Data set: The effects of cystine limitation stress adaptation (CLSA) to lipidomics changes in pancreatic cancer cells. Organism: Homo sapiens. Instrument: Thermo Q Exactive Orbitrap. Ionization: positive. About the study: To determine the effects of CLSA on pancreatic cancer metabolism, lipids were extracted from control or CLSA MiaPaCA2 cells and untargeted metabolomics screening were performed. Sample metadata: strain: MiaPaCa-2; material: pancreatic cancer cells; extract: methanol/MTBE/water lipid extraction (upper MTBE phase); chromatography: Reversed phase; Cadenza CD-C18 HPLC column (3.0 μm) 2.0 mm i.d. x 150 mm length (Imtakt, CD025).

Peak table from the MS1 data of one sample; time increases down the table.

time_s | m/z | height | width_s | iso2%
1141 | 717.591 | 2.1e6 | 13 | -
1141 | 171.149 | 1.3e6 | 12 | -
1141 | 221.117 | 1.2e6 | 41 | -
1141 | 248.149 | 5.5e5 | 29 | -
1141 | 348.202 | 5.5e5 | 12 | -
1144 | 780.589 | 1.1e6 | 15 | -
1144 | 336.202 | 1.0e6 | 23 | -
1144 | 288.181 | 9.2e5 | 31 | -
1144 | 603.534 | 6.2e5 | 18 | -
1144 | 408.223 | 4.5e5 | 21 | -
1146 | 848.617 | 4.2e6 | 9 | -
1146 | 197.201 | 1.0e6 | 18 | -
1146 | 235.169 | 5.3e5 | 18 | -
1148 | 778.537 | 2.7e6 | 9 | -
1148 | 170.154 | 1.9e6 | 24 | -
1148 | 753.428 | 1.7e6 | 8 | -
1150 | 930.607 | 4.1e6 | 15 | -
1150 | 556.494 | 4.0e6 | 11 | -
1150 | 887.564 | 2.7e6 | 9 | -
1150 | 290.160 | 1.5e6 | 25 | -
1150 | 304.176 | 1.2e6 | 13 | -
1150 | 212.201 | 1.2e6 | 11 | -
1152 | 582.509 | 2.7e6 | 9 | -
1155 | 864.641 | 1.8e6 | 13 | -
1155 | 278.160 | 1.5e6 | 13 | -
1155 | 277.180 | 7.1e5 | 35 | -
1157 | 828.560 | 4.0e6 | 6 | -
1157 | 184.073 | 1.8e6 | 25 | -
1159 | 577.519 | 2.6e6 | 12 | -
1161 | 705.560 | 8.0e5 | 13 | -
1163 | 812.544 | 5.1e6 | 12 | 26
1163 | 192.146 | 1.7e6 | 9 | -
1165 | 767.540 | 4.8e6 | 9 | -
1166 | 736.513 | 2.6e6 | 7 | -
1168 | 780.553 | 3.5e6 | 22 | -
1168 | 608.524 | 2.4e6 | 12 | -
1168 | 292.175 | 5.9e5 | 22 | -
1168 | 346.222 | 5.6e5 | 27 | -
1170 | 684.203 | 2.6e6 | 10 | -
1170 | 740.547 | 1.5e6 | 12 | -
1170 | 806.570 | 1.2e6 | 16 | -
1170 | 419.316 | 6.0e5 | 24 | -
1170 | 179.642 | 5.0e5 | 15 | -
1173 | 781.591 | 1.5e6 | 16 | -
1173 | 246.170 | 4.5e5 | 22 | -
1175 | 825.650 | 2.4e6 | 10 | -
1175 | 746.512 | 1.5e6 | 10 | -
1175 | 169.086 | 1.4e6 | 25 | -
1175 | 851.664 | 1.2e6 | 15 | -
1175 | 183.186 | 5.2e5 | 20 | -
1177 | 700.528 | 3.2e6 | 10 | -
1177 | 378.212 | 3.1e6 | 23 | -
1177 | 702.588 | 3.1e6 | 10 | -
1177 | 149.023 | 8.5e5 | 37 | -
1177 | 226.216 | 8.5e5 | 18 | -
1177 | 274.165 | 7.5e5 | 31 | -
1177 | 408.223 | 4.5e5 | 13 | -
1180 | 730.573 | 4.5e6 | 11 | -
1180 | 792.589 | 3.3e6 | 13 | -
1180 | 172.206 | 2.8e6 | 32 | -
1180 | 781.556 | 1.9e6 | 19 | -
1180 | 362.217 | 1.7e6 | 20 | -
1180 | 733.555 | 1.4e6 | 13 | -
1180 | 418.280 | 1.4e6 | 13 | -
1180 | 212.201 | 1.3e6 | 22 | -
1180 | 306.191 | 1.2e6 | 46 | -
1180 | 153.139 | 9.9e5 | 17 | -
1180 | 376.233 | 7.4e5 | 27 | -
1180 | 420.259 | 5.2e5 | 22 | -
1180 | 406.280 | 4.7e5 | 15 | -
1180 | 436.254 | 4.6e5 | 18 | -
1180 | 218.139 | 4.2e5 | 11 | -
1182 | 704.558 | 5.8e6 | 15 | -
1182 | 144.175 | 4.0e6 | 33 | -
1182 | 158.190 | 2.5e6 | 23 | -
1182 | 170.154 | 2.5e6 | 25 | -
1182 | 198.185 | 2.3e6 | 20 | -
1182 | 318.191 | 1.7e6 | 20 | -
1182 | 290.160 | 1.3e6 | 20 | -
1182 | 278.160 | 1.2e6 | 28 | -
1182 | 232.154 | 8.0e5 | 22 | -
1182 | 248.149 | 7.9e5 | 25 | -
1185 | 334.186 | 2.9e6 | 31 | -
1185 | 155.154 | 2.1e6 | 70 | -
1185 | 322.186 | 1.6e6 | 25 | -
1185 | 279.159 | 1.5e6 | 25 | -
1185 | 171.149 | 1.4e6 | 34 | -
1185 | 156.138 | 1.0e6 | 32 | -
1185 | 304.176 | 8.5e5 | 22 | -
1188 | 818.569 | 3.7e6 | 13 | -
1188 | 764.559 | 2.3e6 | 11 | -
1188 | 184.170 | 2.0e6 | 22 | -
1188 | 827.663 | 1.9e6 | 9 | -
1188 | 853.679 | 1.3e6 | 15 | -
1188 | 634.541 | 9.9e5 | 12 | -
1188 | 260.149 | 5.7e5 | 22 | -
1188 | 364.233 | 4.7e5 | 17 | -
1190 | 702.543 | 4.3e6 | 12 | -
1190 | 808.620 | 3.7e6 | 15 | -
1190 | 762.542 | 1.8e6 | 9 | -
1190 | 262.165 | 1.3e6 | 44 | -
1190 | 748.525 | 1.2e6 | 13 | -
1190 | 732.590 | 1.2e6 | 9 | -
1190 | 295.210 | 1.1e6 | 7 | -
1193 | 520.508 | 5.7e6 | 10 | -
1193 | 639.639 | 3.6e6 | 9 | -
1193 | 756.590 | 1.9e6 | 9 | -
1193 | 774.540 | 1.3e6 | 12 | -
1195 | 706.575 | 4.7e6 | 12 | -
1195 | 1324.114 | 3.2e6 | 10 | -
1197 | 196.648 | 2.8e6 | 12 | -
1197 | 808.583 | 1.8e6 | 16 | -
1198 | 196.899 | 8.9e5 | 7 | -
1201 | 786.661 | 3.8e6 | 14 | -
1201 | 700.528 | 3.0e6 | 15 | -
1201 | 676.527 | 2.1e6 | 16 | -
1206 | 692.522 | 3.1e6 | 24 | -
1206 | 861.705 | 2.8e6 | 14 | -
1208 | 190.144 | 5.7e6 | 14 | -
1208 | 761.266 | 4.0e6 | 17 | -
1208 | 814.559 | 3.4e6 | 7 | -
1208 | 190.395 | 2.3e6 | 11 | -
1209 | 760.492 | 4.8e6 | 17 | -
1209 | 761.250 | 4.7e6 | 16 | -
1209 | 759.902 | 4.1e6 | 16 | -
1209 | 704.558 | 2.8e6 | 13 | -
1209 | 782.567 | 2.8e6 | 28 | -
1211 | 771.575 | 4.1e6 | 11 | -
1211 | 750.543 | 2.6e6 | 5 | -
1211 | 693.525 | 1.2e6 | 19 | -
1213 | 184.073 | 2.3e6 | 17 | -
1213 | 759.609 | 1.9e6 | 16 | -
1214 | 758.567 | 2.9e6 | 9 | -
1214 | 818.607 | 2.2e6 | 8 | -
1217 | 794.606 | 5.7e6 | 11 | -
1217 | 776.542 | 3.8e6 | 11 | -
1217 | 756.551 | 3.5e6 | 12 | -
1217 | 183.640 | 3.4e6 | 11 | -
1217 | 666.507 | 3.2e6 | 14 | -
1217 | 808.620 | 1.6e6 | 9 | -
1217 | 820.584 | 1.5e6 | 8 | -
1219 | 766.573 | 5.6e6 | 11 | -
1222 | 772.583 | 3.5e6 | 11 | -
1222 | 764.560 | 3.1e6 | 24 | -
1222 | 158.190 | 2.4e6 | 13 | -
1222 | 824.615 | 2.0e6 | 13 | -
1222 | 170.154 | 2.0e6 | 13 | -
1225 | 845.673 | 2.3e6 | 18 | -
1225 | 766.536 | 1.7e6 | 18 | -
1225 | 808.583 | 1.2e6 | 26 | -
1227 | 790.536 | 1.0e6 | 9 | -
1227 | 186.137 | 4.0e5 | 12 | -
1230 | 906.606 | 5.3e6 | 9 | -
1230 | 869.674 | 1.9e6 | 12 | -
1231 | 540.535 | 4.5e6 | 10 | -
1231 | 757.621 | 3.1e6 | 12 | -
1231 | 364.256 | 1.0e6 | 17 | -
1233 | 251.185 | 5.2e5 | 39 | -
1235 | 848.652 | 2.4e6 | 9 | -
1235 | 688.528 | 1.7e6 | 8 | -
1235 | 183.186 | 4.7e5 | 12 | -
1237 | 819.659 | 3.3e6 | 14 | -
1237 | 577.520 | 2.1e6 | 8 | -
1237 | 686.572 | 2.0e6 | 15 | -
1237 | 909.625 | 1.3e6 | 8 | -
1239 | 740.520 | 2.4e6 | 12 | -
1242 | 732.589 | 4.8e6 | 10 | -
1242 | 716.559 | 1.2e6 | 10 | -
1242 | 408.223 | 9.8e5 | 35 | -
1242 | 418.280 | 8.6e5 | 24 | -
1242 | 380.228 | 8.3e5 | 20 | -
1242 | 246.170 | 8.2e5 | 18 | -
1242 | 420.259 | 7.5e5 | 24 | -
1242 | 436.254 | 4.6e5 | 26 | -
1242 | 404.264 | 3.9e5 | 17 | -
1245 | 144.175 | 3.3e6 | 34 | -
1245 | 318.191 | 1.7e6 | 26 | -
1245 | 226.216 | 9.8e5 | 13 | -
1245 | 266.160 | 8.1e5 | 19 | -
1247 | 184.170 | 2.2e6 | 30 | -
1247 | 783.572 | 1.2e6 | 12 | -
1247 | 327.008 | 1.1e6 | 24 | -
1247 | 167.154 | 4.5e5 | 15 | -
1251 | 690.543 | 4.3e6 | 16 | -
1251 | 552.535 | 3.8e6 | 12 | -
1251 | 781.459 | 3.6e6 | 12 | -
1251 | 540.535 | 2.8e6 | 12 | -
1251 | 726.543 | 2.6e6 | 12 | -
1251 | 694.635 | 2.2e6 | 15 | -
1251 | 865.579 | 2.0e6 | 12 | -
1251 | 153.139 | 1.8e6 | 24 | -
1251 | 362.217 | 1.6e6 | 31 | -
1251 | 295.210 | 1.2e6 | 16 | -
1251 | 248.149 | 9.7e5 | 32 | -
1251 | 209.201 | 5.4e5 | 20 | -
1251 | 462.306 | 4.8e5 | 12 | -
1251 | 166.123 | 4.2e5 | 27 | -
1251 | 194.154 | 4.0e5 | 18 | -
1254 | 605.550 | 1.8e6 | 16 | -
1254 | 782.568 | 1.5e6 | 20 | -
1254 | 875.720 | 1.1e6 | 16 | -
1254 | 183.102 | 9.3e5 | 12 | -
1254 | 193.649 | 4.5e5 | 12 | -
1257 | 668.619 | 5.5e6 | 11 | -
1257 | 640.588 | 1.4e6 | 12 | -
1257 | 304.175 | 8.2e5 | 20 | -
1257 | 890.663 | 5.1e5 | 19 | -
1257 | 348.202 | 4.5e5 | 34 | -
1257 | 230.212 | 4.5e5 | 15 | -
1260 | 908.622 | 5.3e6 | 13 | -
1260 | 826.632 | 4.7e6 | 14 | -
1260 | 642.603 | 2.6e6 | 9 | -
1260 | 810.636 | 2.3e6 | 9 | -
1260 | 274.165 | 5.1e5 | 36 | -
1262 | 891.677 | 1.6e6 | 13 | -
1262 | 755.541 | 5.6e5 | 9 | -
1263 | 784.620 | 3.2e6 | 16 | -
1265 | 188.128 | 4.6e5 | 51 | -
1265 | 419.316 | 4.4e5 | 30 | -
1267 | 797.593 | 1.8e6 | 12 | -
1267 | 183.102 | 4.8e5 | 11 | -
1268 | 232.154 | 1.1e6 | 24 | -
1268 | 169.170 | 1.0e6 | 16 | -
1268 | 812.541 | 9.2e5 | 13 | -
1270 | 764.543 | 5.0e6 | 11 | -
1270 | 746.676 | 4.5e6 | 16 | -
1270 | 781.593 | 4.0e6 | 11 | -
1270 | 733.622 | 3.4e6 | 11 | -
1270 | 186.650 | 2.4e6 | 14 | -
1270 | 822.600 | 2.0e6 | 11 | -
1270 | 847.727 | 1.8e6 | 9 | -
1270 | 747.261 | 1.6e6 | 14 | -
1270 | 745.967 | 1.2e6 | 14 | -
1270 | 186.901 | 5.6e5 | 14 | -
1272 | 768.586 | 3.4e6 | 13 | -
1272 | 816.575 | 3.3e6 | 9 | -
1272 | 694.635 | 1.7e6 | 7 | -
1274 | 771.608 | 2.7e6 | 11 | -
1275 | 145.178 | 4.7e5 | 39 | -
1277 | 852.647 | 1.2e6 | 13 | -
1277 | 806.605 | 1.2e6 | 14 | -
1280 | 782.568 | 2.4e6 | 9 | -
1280 | 721.527 | 2.3e6 | 9 | -
1280 | 180.146 | 2.3e6 | 14 | -
1280 | 184.073 | 1.6e6 | 20 | -
1281 | 812.615 | 5.4e6 | 10 | -
1281 | 742.572 | 4.4e6 | 23 | -
1281 | 758.605 | 3.1e6 | 16 | -
1281 | 745.622 | 2.1e6 | 12 | -
1281 | 821.710 | 1.4e6 | 12 | -
1281 | 807.694 | 1.2e6 | 12 | -
1281 | 184.067 | 3.4e5 | 18 | -
1285 | 810.636 | 2.7e6 | 14 | -
1285 | 803.663 | 1.8e6 | 10 | -
1285 | 784.584 | 1.5e6 | 14 | -
1285 | 778.642 | 1.0e6 | 12 | -
1285 | 718.540 | 7.4e5 | 10 | -
1288 | 864.647 | 5.7e6 | 14 | -
1288 | 768.590 | 4.2e6 | 12 | -
1288 | 662.572 | 2.7e6 | 12 | -
1288 | 462.306 | 1.4e6 | 12 | -
1288 | 890.663 | 1.2e6 | 15 | -
1288 | 448.290 | 1.0e6 | 9 | -
1288 | 374.254 | 9.3e5 | 12 | -
1288 | 432.296 | 9.1e5 | 20 | -
1288 | 402.285 | 8.7e5 | 15 | -
1288 | 380.228 | 7.3e5 | 30 | -
1288 | 332.207 | 5.6e5 | 24 | -
1288 | 376.270 | 5.4e5 | 20 | -
1288 | 344.243 | 5.4e5 | 22 | -
1288 | 346.259 | 4.9e5 | 25 | -
1290 | 636.556 | 4.0e6 | 15 | -
1290 | 572.525 | 1.2e6 | 12 | -
1290 | 404.265 | 1.0e6 | 19 | -
1290 | 295.210 | 1.0e6 | 17 | -
1290 | 364.233 | 9.4e5 | 25 | -
1290 | 794.605 | 8.1e5 | 18 | -
1290 | 388.269 | 7.6e5 | 12 | -
1290 | 266.160 | 7.4e5 | 23 | -
1290 | 390.249 | 7.2e5 | 15 | -
1290 | 360.238 | 7.0e5 | 22 | -
1290 | 167.154 | 6.5e5 | 25 | -
1290 | 235.169 | 6.2e5 | 32 | -
1290 | 378.249 | 5.9e5 | 15 | -
1290 | 244.191 | 5.5e5 | 25 | -
1290 | 446.311 | 5.3e5 | 27 | -
1290 | 166.123 | 5.1e5 | 19 | -
1293 | 676.527 | 5.7e6 | 12 | -
1293 | 822.637 | 3.0e6 | 19 | -
1293 | 855.694 | 1.6e6 | 12 | -
1293 | 830.590 | 8.2e5 | 12 | -
1293 | 915.752 | 7.5e5 | 14 | -
1293 | 836.652 | 6.9e5 | 12 | -
1296 | 548.504 | 2.5e6 | 11 | -
1296 | 766.574 | 1.8e6 | 16 | -
1296 | 836.614 | 1.7e6 | 14 | -
1299 | 144.175 | 5.4e6 | 63 | -
1299 | 777.648 | 1.1e6 | 11 | -
1299 | 390.285 | 9.0e5 | 30 | -
1299 | 274.165 | 7.8e5 | 16 | -
1299 | 288.217 | 3.6e5 | 22 | -
1301 | 624.556 | 4.9e6 | 17 | -
1301 | 850.668 | 3.6e6 | 17 | -
1301 | 805.679 | 2.7e6 | 13 | -
1301 | 726.541 | 2.1e6 | 10 | -
1301 | 763.634 | 9.4e5 | 19 | -
1301 | 168.138 | 4.4e5 | 16 | -
1304 | 758.605 | 4.8e6 | 12 | -
1304 | 667.671 | 3.0e6 | 10 | -
1304 | 838.631 | 2.5e6 | 20 | -
1304 | 786.635 | 1.9e6 | 10 | -
1304 | 846.670 | 1.1e6 | 18 | -
1306 | 804.574 | 1.8e6 | 18 | -
1306 | 944.702 | 1.6e6 | 12 | -
1306 | 688.586 | 1.6e6 | 14 | -
1306 | 789.336 | 1.3e6 | 16 | -
1306 | 682.635 | 8.0e5 | 20 | -
1306 | 197.403 | 7.4e5 | 16 | -
1312 | 768.589 | 4.9e6 | 11 | -
1312 | 822.600 | 4.5e6 | 13 | -
1312 | 800.108 | 3.7e6 | 9 | -
1312 | 889.737 | 3.0e6 | 18 | -
1312 | 197.152 | 2.2e6 | 18 | -
1312 | 875.720 | 2.1e6 | 16 | -
1312 | 716.559 | 1.8e6 | 16 | -
1312 | 618.545 | 1.7e6 | 11 | -
1312 | 799.606 | 1.5e6 | 13 | -
1312 | 874.667 | 9.4e5 | 16 | -
1312 | 849.618 | 5.2e5 | 13 | -
1312 | 155.107 | 3.5e5 | 42 | -
1313 | 846.636 | 2.0e6 | 13 | -
1313 | 800.610 | 1.6e6 | 22 | -
1313 | 805.578 | 1.0e6 | 16 | -
1315 | 572.525 | 3.9e6 | 10 | -
1315 | 662.572 | 3.3e6 | 15 | -
1315 | 806.606 | 1.7e6 | 13 | -
1317 | 970.718 | 4.9e6 | 15 | 27
1317 | 732.588 | 2.2e6 | 11 | -
1317 | 786.600 | 1.9e6 | 18 | -
1317 | 392.287 | 1.4e6 | 54 | -
1317 | 848.614 | 1.0e6 | 22 | -
1320 | 863.721 | 2.3e6 | 11 | -
1320 | 672.592 | 2.3e6 | 11 | -
1320 | 190.649 | 1.3e6 | 11 | -
1320 | 246.134 | 7.8e5 | 27 | -
1320 | 181.122 | 3.9e5 | 41 | -
1320 | 850.706 | 3.6e5 | 14 | -
1323 | 780.590 | 5.3e6 | 14 | -
1323 | 784.583 | 4.4e6 | 18 | -
1323 | 873.705 | 7.7e5 | 14 | -
1326 | 796.585 | 3.5e6 | 16 | -
1326 | 719.577 | 1.3e6 | 13 | -
1326 | 390.285 | 1.2e6 | 16 | -
1326 | 374.254 | 9.4e5 | 18 | -
1326 | 432.296 | 9.1e5 | 16 | -
1326 | 218.139 | 6.2e5 | 29 | -
1326 | 173.209 | 5.8e5 | 48 | -
1326 | 164.144 | 5.4e5 | 17 | -
1326 | 230.211 | 4.1e5 | 53 | -
1330 | 1263.830 | 3.5e6 | 13 | -
1330 | 808.621 | 2.7e6 | 13 | -
1330 | 892.679 | 2.6e6 | 19 | -
1330 | 782.648 | 2.0e6 | 13 | -
1330 | 703.643 | 1.7e6 | 9 | -
1330 | 690.637 | 1.2e6 | 12 | -
1330 | 390.249 | 9.1e5 | 21 | -
1333 | 866.663 | 5.3e6 | 21 | 20
1333 | 704.655 | 5.2e6 | 12 | -
1333 | 624.641 | 5.0e6 | 12 | -
1333 | 688.625 | 4.7e6 | 9 | -
1333 | 638.656 | 4.5e6 | 12 | -
1333 | 798.600 | 2.8e6 | 21 | -
1333 | 716.655 | 2.4e6 | 18 | -
1333 | 629.550 | 2.1e6 | 9 | -
1333 | 662.608 | 2.0e6 | 9 | -
1333 | 603.534 | 1.9e6 | 9 | -
1333 | 744.590 | 1.4e6 | 18 | -
1333 | 582.594 | 6.6e5 | 12 | -
1333 | 244.154 | 5.6e5 | 15 | -
1333 | 436.291 | 3.4e5 | 13 | -
1336 | 768.551 | 4.1e6 | 18 | -
1336 | 716.558 | 2.3e6 | 18 | -
1336 | 833.674 | 2.0e6 | 14 | -
1336 | 596.561 | 1.4e6 | 14 | -
1338 | 805.642 | 2.0e6 | 18 | -
1338 | 819.658 | 1.9e6 | 14 | -
1338 | 605.538 | 1.8e6 | 14 | -
1338 | 837.684 | 1.3e6 | 21 | -
1338 | 186.641 | 1.1e6 | 14 | -
1338 | 277.180 | 7.1e5 | 51 | -
1338 | 227.128 | 5.8e5 | 58 | -
1341 | 808.665 | 4.0e6 | 24 | 15
1341 | 804.590 | 1.6e6 | 9 | -
1344 | 844.606 | 5.5e6 | 15 | -
1344 | 798.637 | 4.4e6 | 16 | -
1344 | 912.707 | 3.5e6 | 16 | 20
1344 | 910.638 | 1.7e6 | 12 | -
1344 | 854.662 | 1.0e6 | 26 | -
1344 | 996.801 | 9.9e5 | 12 | -
1344 | 448.327 | 4.8e5 | 22 | -
